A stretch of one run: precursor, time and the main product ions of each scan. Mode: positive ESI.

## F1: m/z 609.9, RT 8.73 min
strong (>30%): 284.6 354.8
medium (5-30%): 238.3 266.9 268.9 298.5 325.0 367.8 370.9 414.7

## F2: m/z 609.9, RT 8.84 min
strong (>30%): 354.8
medium (5-30%): 269.0 284.7 298.2 307.5 321.5 325.4 357.8
weak (<5%): 238.4 247.6

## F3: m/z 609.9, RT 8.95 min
strong (>30%): 354.8
medium (5-30%): 238.2 268.9 284.7 298.6 307.6 321.5 372.7
weak (<5%): 289.8 414.8

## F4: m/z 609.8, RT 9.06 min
strong (>30%): 354.8
medium (5-30%): 238.5 284.7 298.4 307.6 321.9 325.4 367.5 488.6 576.7

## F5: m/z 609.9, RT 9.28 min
strong (>30%): 354.8
medium (5-30%): 238.4 269.0 284.7 297.3 298.6 307.7 325.4
weak (<5%): 260.7 323.5

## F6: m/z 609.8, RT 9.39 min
strong (>30%): 354.8
medium (5-30%): 238.5 268.8 284.4 298.5 307.7 325.4 370.5
weak (<5%): 324.0 371.5

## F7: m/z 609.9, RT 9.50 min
strong (>30%): 354.8
medium (5-30%): 238.6 269.0 284.6 298.6 307.8 321.5
weak (<5%): 296.3 367.4 372.5

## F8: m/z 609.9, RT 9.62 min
strong (>30%): 354.8
medium (5-30%): 238.5 284.6 307.6 372.3 414.9
weak (<5%): 237.3 270.9 298.4

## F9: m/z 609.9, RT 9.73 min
strong (>30%): 354.9
medium (5-30%): 238.6 268.8 284.7 297.9 298.6 307.6 372.0
weak (<5%): 324.8

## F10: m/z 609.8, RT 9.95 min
strong (>30%): 354.8
medium (5-30%): 238.5 284.5 298.3 307.8 324.9 370.7
weak (<5%): 268.9 372.9 414.9

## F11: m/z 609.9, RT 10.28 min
strong (>30%): 354.8
medium (5-30%): 268.8 284.7 298.6 307.7 328.8 576.6
weak (<5%): 238.6 320.6 370.5

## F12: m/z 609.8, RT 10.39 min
strong (>30%): 354.8
medium (5-30%): 284.7 291.9 298.6 307.6 321.3
weak (<5%): 268.9 356.4 372.4 414.5

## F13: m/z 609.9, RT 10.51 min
strong (>30%): 354.8
medium (5-30%): 238.7 266.7 284.8 298.5 321.6 370.8 372.4 488.8
weak (<5%): 282.5

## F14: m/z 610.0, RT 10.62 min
strong (>30%): 354.8
medium (5-30%): 282.0 284.7 298.5 307.5 321.3 325.3 370.9 372.4 488.8

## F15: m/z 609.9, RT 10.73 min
strong (>30%): 354.8
medium (5-30%): 266.9 282.4 284.6 291.4 298.5 307.6 309.4 324.7 372.7

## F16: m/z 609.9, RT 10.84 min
strong (>30%): 354.8
medium (5-30%): 238.0 268.8 284.7 298.4 307.6 321.2 344.5 401.1
weak (<5%): 418.3

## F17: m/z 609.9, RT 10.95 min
strong (>30%): 354.8
medium (5-30%): 238.5 284.8 298.5 307.7 309.2 321.5 325.2 372.7 414.7

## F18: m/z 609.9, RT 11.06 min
strong (>30%): 354.8
medium (5-30%): 284.6 298.5 307.7
weak (<5%): 268.6 308.8 370.4

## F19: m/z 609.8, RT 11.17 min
strong (>30%): 354.8
medium (5-30%): 238.6 284.6 298.5 321.3 322.8 356.3 370.7 372.5 414.8

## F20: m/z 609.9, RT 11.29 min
strong (>30%): 354.8
medium (5-30%): 266.9 284.6 298.3 307.6 321.5 325.1 372.2
weak (<5%): 308.9 418.4

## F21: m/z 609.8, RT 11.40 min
strong (>30%): 354.8
medium (5-30%): 238.6 284.7 298.6 307.5 372.6 414.8
weak (<5%): 321.5 370.8 488.7

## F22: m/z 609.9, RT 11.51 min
strong (>30%): 354.8
medium (5-30%): 284.5 307.6 372.5 415.0
weak (<5%): 268.9 298.3 324.7 370.7 488.7

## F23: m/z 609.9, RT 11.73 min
strong (>30%): 354.9
medium (5-30%): 282.9 284.7 291.8 298.5 321.4 325.0 370.7
weak (<5%): 238.4 488.5

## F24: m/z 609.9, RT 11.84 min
strong (>30%): 354.8
medium (5-30%): 238.5 284.6 298.3 307.7 369.2 370.8 488.6
weak (<5%): 321.1 321.8

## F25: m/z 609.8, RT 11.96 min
strong (>30%): 354.8
medium (5-30%): 284.8 298.5 307.7 309.3 325.3 367.0
weak (<5%): 268.6

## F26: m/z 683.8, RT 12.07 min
strong (>30%): 358.6 381.3 428.8
medium (5-30%): 268.9 357.8
weak (<5%): 325.1 354.7 365.2 382.4

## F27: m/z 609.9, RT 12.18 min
strong (>30%): 354.8
medium (5-30%): 284.8 298.3 307.6 309.3 321.6 324.9 370.8
weak (<5%): 238.4 576.5

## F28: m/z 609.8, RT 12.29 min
strong (>30%): 354.8
medium (5-30%): 282.1 284.8 307.8 372.5
weak (<5%): 247.8 282.8 289.8 370.8 591.4

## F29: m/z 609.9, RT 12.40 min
strong (>30%): 354.8
medium (5-30%): 222.8 268.7 284.7 298.6 307.7 321.5 325.3 372.6 414.9

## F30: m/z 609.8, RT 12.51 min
strong (>30%): 354.8
medium (5-30%): 238.6 268.9 284.4 298.3 307.8 325.2 414.7
weak (<5%): 271.0 291.9

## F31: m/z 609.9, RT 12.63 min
strong (>30%): 354.8
medium (5-30%): 284.7 298.0 307.6 325.2 576.7
weak (<5%): 238.5 268.7 291.7 298.8

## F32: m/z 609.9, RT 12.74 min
strong (>30%): 354.9
medium (5-30%): 238.4 284.7 307.6 321.5 372.0 381.8
weak (<5%): 324.5 354.3 414.6

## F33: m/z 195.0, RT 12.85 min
strong (>30%): 137.9
medium (5-30%): 88.7 132.9 176.6 195.0
weak (<5%): 138.9

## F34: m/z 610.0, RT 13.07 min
strong (>30%): 354.8
medium (5-30%): 238.6 269.0 284.7 298.7 307.7 325.0 367.0
weak (<5%): 321.6 583.3

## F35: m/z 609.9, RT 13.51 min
strong (>30%): 354.8
medium (5-30%): 238.6 266.8 284.7 298.3 307.5 321.5 370.7 372.5 488.8

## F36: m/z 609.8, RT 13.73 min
strong (>30%): 284.6 354.8
medium (5-30%): 238.5 298.7 307.7 325.1 372.4
weak (<5%): 268.8 395.6 431.7

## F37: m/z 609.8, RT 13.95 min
strong (>30%): 354.8
medium (5-30%): 284.6 307.7 309.2
weak (<5%): 243.9 298.4 324.6 441.5 576.7

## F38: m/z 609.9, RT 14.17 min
strong (>30%): 354.8
medium (5-30%): 238.7 284.7 286.5 298.4 307.6 370.6
weak (<5%): 503.2 546.6

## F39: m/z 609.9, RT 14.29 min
strong (>30%): 354.9
medium (5-30%): 238.6 284.6 298.6 307.6 325.5 372.4 414.8 488.7 576.5

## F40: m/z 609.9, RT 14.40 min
strong (>30%): 354.8
medium (5-30%): 284.6 307.6
weak (<5%): 268.9 280.9 298.7 321.7 370.3 372.3 576.7

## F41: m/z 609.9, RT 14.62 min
strong (>30%): 354.8
medium (5-30%): 238.4 284.6 298.5 307.4 370.8
weak (<5%): 367.5 418.3 576.8

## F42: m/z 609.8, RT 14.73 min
strong (>30%): 354.8
medium (5-30%): 238.7 260.9 284.7 298.6 307.7 324.9 370.7 576.7 577.3

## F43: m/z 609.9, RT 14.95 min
strong (>30%): 354.8
medium (5-30%): 298.4 307.6 309.4 321.0 321.7
weak (<5%): 238.7 284.6 324.8 372.8

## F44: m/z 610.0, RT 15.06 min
strong (>30%): 354.8
medium (5-30%): 238.6 284.7 298.2 307.6 321.0 325.3 354.2 370.6 372.7

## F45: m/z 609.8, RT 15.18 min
strong (>30%): 354.8
medium (5-30%): 238.5 268.8 282.5 284.7 291.9 298.7 307.7 325.4 370.9

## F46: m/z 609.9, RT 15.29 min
strong (>30%): 354.8
medium (5-30%): 238.5 284.5 298.6 307.6 321.6 325.3
weak (<5%): 268.9 372.3 521.1

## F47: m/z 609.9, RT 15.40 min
strong (>30%): 354.8
medium (5-30%): 269.0 284.7 307.7 324.7 325.4 372.6 493.7
weak (<5%): 238.6 414.8

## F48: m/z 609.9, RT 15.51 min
strong (>30%): 307.7 354.8
medium (5-30%): 268.8 284.7 321.6 326.2 370.6 372.5 415.0
weak (<5%): 238.6

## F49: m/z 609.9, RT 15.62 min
strong (>30%): 354.8
medium (5-30%): 238.4 284.7 298.7 307.7 309.1 325.0 372.3 576.7
weak (<5%): 308.4

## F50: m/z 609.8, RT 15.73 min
strong (>30%): 354.8
medium (5-30%): 238.3 284.6 298.5 307.7 325.2 488.6
weak (<5%): 321.5 324.0 372.5

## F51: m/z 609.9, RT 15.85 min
strong (>30%): 354.8
medium (5-30%): 238.7 268.8 284.6 298.6 307.6 354.0 372.5
weak (<5%): 325.5 576.6

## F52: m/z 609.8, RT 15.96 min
strong (>30%): 354.8
medium (5-30%): 261.6 268.9 284.6 307.6 321.4
weak (<5%): 324.3 325.4 488.7 576.8

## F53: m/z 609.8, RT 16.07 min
strong (>30%): 307.6 354.8
medium (5-30%): 268.9 284.5 298.4 370.9 438.6 576.7
weak (<5%): 238.5 395.5

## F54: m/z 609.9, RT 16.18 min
strong (>30%): 354.8
medium (5-30%): 284.7 289.8 298.6 307.6 325.2
weak (<5%): 317.1 326.6 370.8

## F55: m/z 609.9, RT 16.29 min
strong (>30%): 354.8
medium (5-30%): 238.5 268.9 284.6 298.7 307.8 325.3 372.5 441.4
weak (<5%): 394.8

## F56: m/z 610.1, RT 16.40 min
strong (>30%): 354.8
medium (5-30%): 238.4 284.6 298.4 307.7
weak (<5%): 269.0 324.9 370.8 372.2 488.6

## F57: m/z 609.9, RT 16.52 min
strong (>30%): 354.8
medium (5-30%): 238.4 284.7 298.5 306.9 307.8 321.6 325.6 414.8 441.4

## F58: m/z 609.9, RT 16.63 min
strong (>30%): 354.8
medium (5-30%): 284.7 298.3 307.6 309.3 321.5 325.3 370.6 372.0 395.4

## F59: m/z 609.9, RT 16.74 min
strong (>30%): 354.7
medium (5-30%): 238.5 268.8 284.6 298.4 307.6 321.6 370.7 414.9
weak (<5%): 291.6

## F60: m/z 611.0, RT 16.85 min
strong (>30%): 354.8 355.8
medium (5-30%): 261.4 268.6 269.8 284.6 285.5 308.6 320.9 322.6

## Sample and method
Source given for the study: six distinct collections of cyanobacteria
Mass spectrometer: LCQ Classic
Preparation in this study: Cyanobacterial extracts fractionated into nine fractions by polarity; LC-MS/MS on an LCQ Classic.
This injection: fraction: C
Project: Molecular networking as a dereplication strategy-Figure 3
